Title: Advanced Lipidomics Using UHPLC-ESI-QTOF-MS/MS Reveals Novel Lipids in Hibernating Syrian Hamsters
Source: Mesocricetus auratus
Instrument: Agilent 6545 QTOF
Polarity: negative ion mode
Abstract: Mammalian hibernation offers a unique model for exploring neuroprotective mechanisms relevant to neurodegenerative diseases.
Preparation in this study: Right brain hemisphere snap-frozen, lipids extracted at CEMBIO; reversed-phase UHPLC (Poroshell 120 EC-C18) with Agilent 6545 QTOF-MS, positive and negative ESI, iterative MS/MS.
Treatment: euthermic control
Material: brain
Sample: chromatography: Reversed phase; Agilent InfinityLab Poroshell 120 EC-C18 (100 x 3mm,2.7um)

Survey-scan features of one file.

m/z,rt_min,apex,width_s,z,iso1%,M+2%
983.017,7.38,1.8e3,6,-,-,-
1111.586,7.38,1.5e3,7,1,40,-
1640.088,7.38,1.0e3,7,1,98,58
1029.584,7.39,3.7e3,8,1,39,-
734.533,7.39,1.4e3,10,-,-,-
1192.586,7.39,1.1e3,8,1,55,-
801.468,7.39,1.0e3,7,1,58,-
1662.069,7.39,9.9e2,8,1,119,72
403.263,7.39,9.3e2,9,-,-,-
534.488,7.40,7.3e3,5,1,39,8
648.481,7.40,2.7e3,7,-,-,-
570.465,7.40,2.4e3,8,1,36,34
905.453,7.40,1.0e3,8,1,58,-
1110.583,7.40,2.2e3,8,-,-,-
1572.897,7.40,1.1e3,8,1,104,58
1028.581,7.41,6.7e3,7,-,-,-
467.409,7.41,2.5e3,30,-,-,-
421.297,7.41,1.4e3,67,-,-,-
860.543,7.43,2.8e3,9,-,-,-
770.531,7.45,4.0e3,9,1,55,-
668.524,7.45,1.8e3,7,1,48,-
845.543,7.47,1.3e3,6,-,-,-
879.535,7.47,1.2e3,7,1,67,-
744.496,7.47,1.1e3,7,1,58,-
1175.775,7.48,1.6e3,6,1,72,31
951.601,7.48,1.1e3,8,1,81,-
800.541,7.48,1.0e3,6,-,-,-
869.599,7.49,3.0e3,7,1,58,17
890.513,7.50,5.1e3,12,1,48,18
954.565,7.50,4.8e3,7,1,55,18
1036.568,7.50,2.3e3,6,1,53,18
972.516,7.50,2.0e3,11,1,67,-
794.533,7.51,5.2e3,7,1,55,15
821.533,7.51,1.2e3,8,1,63,-
1054.517,7.51,9.7e2,9,1,63,-
916.508,7.52,9.3e2,10,1,47,-
410.279,7.55,2.7e3,116,-,-,-
719.544,7.55,2.0e3,9,1,47,-
719.502,7.55,1.2e3,8,1,66,-
297.279,7.55,9.1e2,90,-,-,-
285.181,7.55,2.1e3,237,-,-,-
502.418,7.55,1.4e3,7,-,-,-
847.567,7.55,1.2e3,6,-,-,-
111.004,7.56,3.0e3,84,-,-,-
921.543,7.56,9.1e2,8,-,-,-
501.415,7.58,4.0e3,7,-,-,-
972.593,7.58,2.4e3,9,1,58,-
846.562,7.58,1.7e3,7,-,-,-
866.491,7.58,1.1e3,10,1,65,-
862.595,7.59,2.1e3,7,1,57,-
920.539,7.59,1.5e3,7,-,-,-
942.503,7.59,9.0e2,8,-,-,-
1008.515,7.60,4.3e3,7,1,49,-
860.485,7.60,1.6e3,8,-,-,-
556.262,7.60,1.3e3,7,1,30,-
698.286,7.60,9.3e2,8,-,-,-
1526.020,7.60,2.4e3,6,1,99,49
847.492,7.60,2.2e3,7,-,-,-
638.265,7.60,1.5e3,7,-,-,-
1548.003,7.61,2.2e3,5,1,104,51
616.283,7.61,1.1e3,7,-,-,-
1090.518,7.62,1.9e3,7,1,53,-
820.465,7.62,1.5e3,8,1,49,40
570.509,7.62,1.3e3,7,1,37,-
869.508,7.62,1.1e3,10,-,-,-
735.540,7.62,9.3e2,13,-,-,-
952.508,7.63,1.1e3,8,-,-,-
848.502,7.63,9.9e2,15,-,-,-
882.459,7.63,9.2e2,15,-,-,-
914.513,7.64,1.5e3,20,-,-,-
884.501,7.64,1.3e3,8,-,-,-
828.554,7.65,1.9e3,6,1,53,-
832.509,7.66,3.3e3,21,1,49,-
812.537,7.66,3.0e3,12,1,35,-
932.573,7.67,1.4e3,6,1,57,-
1544.068,7.68,1.4e3,5,1,83,46
294.179,7.68,9.0e2,44,-,-,-
810.585,7.69,2.6e3,8,1,47,22
626.536,7.69,2.3e3,7,1,41,-
784.593,7.70,6.0e3,8,1,49,17
760.546,7.70,2.6e3,3,1,53,-
689.495,7.70,2.0e3,7,-,-,-
777.468,7.70,1.4e3,9,1,50,-
661.480,7.71,4.0e3,7,1,41,11
1086.584,7.71,3.0e3,10,1,61,-
724.571,7.71,1.7e3,9,1,63,-
867.575,7.72,1.5e3,7,-,-,-
881.453,7.74,1.4e3,10,-,-,-
944.559,7.74,1.3e3,8,1,53,-
949.577,7.74,9.7e2,7,-,-,-
620.524,7.75,6.0e3,9,1,44,12
1168.586,7.75,1.2e3,10,-,-,-
754.538,7.75,1.0e3,8,-,-,-
746.512,7.76,3.4e3,8,1,53,-
411.277,7.76,1.2e3,45,-,-,-
898.533,7.76,9.3e2,9,-,-,-
958.589,7.77,1.7e3,9,1,60,31
910.517,7.79,9.1e2,8,-,-,-
887.563,7.80,2.7e3,8,-,-,-
873.503,7.80,1.0e3,8,-,-,-
614.535,7.80,2.3e3,6,1,51,-
952.528,7.81,4.7e3,7,1,49,-
1034.531,7.81,2.0e3,8,-,-,-
338.243,7.82,2.8e3,237,-,-,-
896.520,7.82,1.5e3,9,1,60,-
798.563,7.82,1.2e3,10,1,66,31
844.582,7.82,1.2e3,11,1,60,-
888.567,7.83,1.7e3,8,1,30,-
778.539,7.83,1.3e3,8,1,51,-
763.595,7.84,1.7e3,8,-,-,-
1035.535,7.84,1.1e3,8,-,-,-
199.169,7.84,1.1e3,13,-,-,-
954.550,7.84,9.6e2,2,-,-,-
869.595,7.89,1.1e3,9,-,-,-
582.509,7.90,3.2e3,7,1,38,-
110.007,7.90,1.5e3,46,-,-,-
822.565,7.90,1.3e3,11,1,56,-
948.593,7.91,5.3e3,10,1,61,20
1063.586,7.91,1.1e3,11,-,-,-
1030.596,7.92,2.2e3,11,1,66,-
814.540,7.92,2.0e3,8,1,46,-
823.494,7.92,1.1e3,11,1,52,-
857.453,7.93,9.9e2,11,-,-,-
903.516,7.94,3.7e3,8,-,-,-
792.553,7.94,3.0e3,7,-,-,-
981.583,7.94,2.3e3,12,1,38,-
802.538,7.94,2.3e3,6,1,50,-
846.505,7.94,2.2e3,8,-,-,-
807.553,7.94,1.5e3,8,-,-,-
878.513,7.94,9.5e2,12,-,-,-
1066.518,7.95,1.6e3,9,-,-,-
836.484,7.95,1.1e3,9,1,50,-
796.467,7.95,1.0e3,8,-,-,-
780.554,7.95,2.0e3,8,1,65,-
1062.583,7.95,1.9e3,12,-,-,-
858.460,7.95,9.0e2,9,-,-,-
902.513,7.96,7.6e3,9,-,-,-
984.516,7.96,2.9e3,9,1,56,27
793.557,7.96,1.7e3,7,1,28,-
870.600,7.96,1.7e3,8,-,-,-
847.509,7.96,1.0e3,9,-,-,-
904.519,7.97,1.3e3,9,-,-,-
804.553,7.99,3.7e3,8,1,48,22
900.579,7.99,1.9e3,11,-,-,-
638.265,7.99,1.1e3,10,-,-,-
667.514,8.00,1.6e3,28,-,-,-
760.593,8.00,1.4e3,7,1,49,-
775.597,8.01,2.4e3,8,-,-,-
728.522,8.01,1.6e3,8,1,57,-
158.938,8.01,1.2e3,60,-,-,-
871.603,8.03,1.1e3,9,-,-,-
160.933,8.03,9.2e2,7,-,-,-
776.601,8.04,1.4e3,7,1,34,-
702.543,8.05,1.7e3,7,1,55,-
916.579,8.05,1.5e3,6,-,-,-
271.227,8.05,1.1e3,56,-,-,-
958.588,8.05,9.7e2,6,1,50,-
257.238,8.06,2.0e3,98,-,-,-
468.281,8.07,3.4e3,4,-,-,-
984.604,8.07,1.4e3,8,-,-,-
778.559,8.09,6.9e3,8,1,47,-
178.944,8.09,9.1e2,35,-,-,-
942.584,8.10,1.4e3,7,-,-,-
871.566,8.10,9.0e2,13,1,75,-
183.102,8.11,1.5e3,75,-,-,-
699.478,8.11,9.1e2,23,-,-,-
872.520,8.13,2.3e3,11,1,43,-
819.573,8.14,2.9e3,9,-,-,-
713.511,8.14,2.3e3,9,-,-,-
1011.535,8.14,1.8e3,9,-,-,-
742.538,8.15,1.9e3,8,1,65,23
664.281,8.15,1.5e3,11,-,-,-
849.505,8.15,1.4e3,10,-,-,-
862.501,8.15,1.1e3,8,1,48,-
928.528,8.16,6.8e3,9,1,51,19
842.590,8.16,5.9e3,10,1,54,17
746.284,8.16,1.0e3,10,1,35,-
1010.531,8.17,3.0e3,10,-,-,-
757.538,8.17,2.2e3,9,1,44,20
924.593,8.17,1.7e3,11,1,50,22
814.540,8.17,1.2e3,10,-,-,-
820.575,8.17,1.2e3,8,-,-,-
737.510,8.19,3.1e3,7,-,-,-
339.326,8.19,1.7e3,101,-,-,-
1092.533,8.19,1.7e3,10,1,69,29
582.279,8.19,1.1e3,8,1,42,-
954.523,8.19,9.6e2,9,-,-,-
776.524,8.20,2.3e3,8,-,-,-
754.538,8.20,5.2e3,9,-,-,-
761.540,8.21,4.6e3,7,1,51,13
997.012,8.22,1.4e3,97,-,-,-
777.526,8.22,1.2e3,8,-,-,-
653.494,8.22,1.2e3,8,1,41,-
755.541,8.23,2.5e3,10,-,-,-
116.928,8.25,2.6e3,58,-,-,-
517.297,8.25,1.2e3,28,-,-,-
102.974,8.25,9.0e2,15,-,-,-
511.016,8.25,1.7e3,26,-,-,-
521.274,8.25,1.7e3,32,1,37,-
176.948,8.25,9.6e2,57,-,-,-
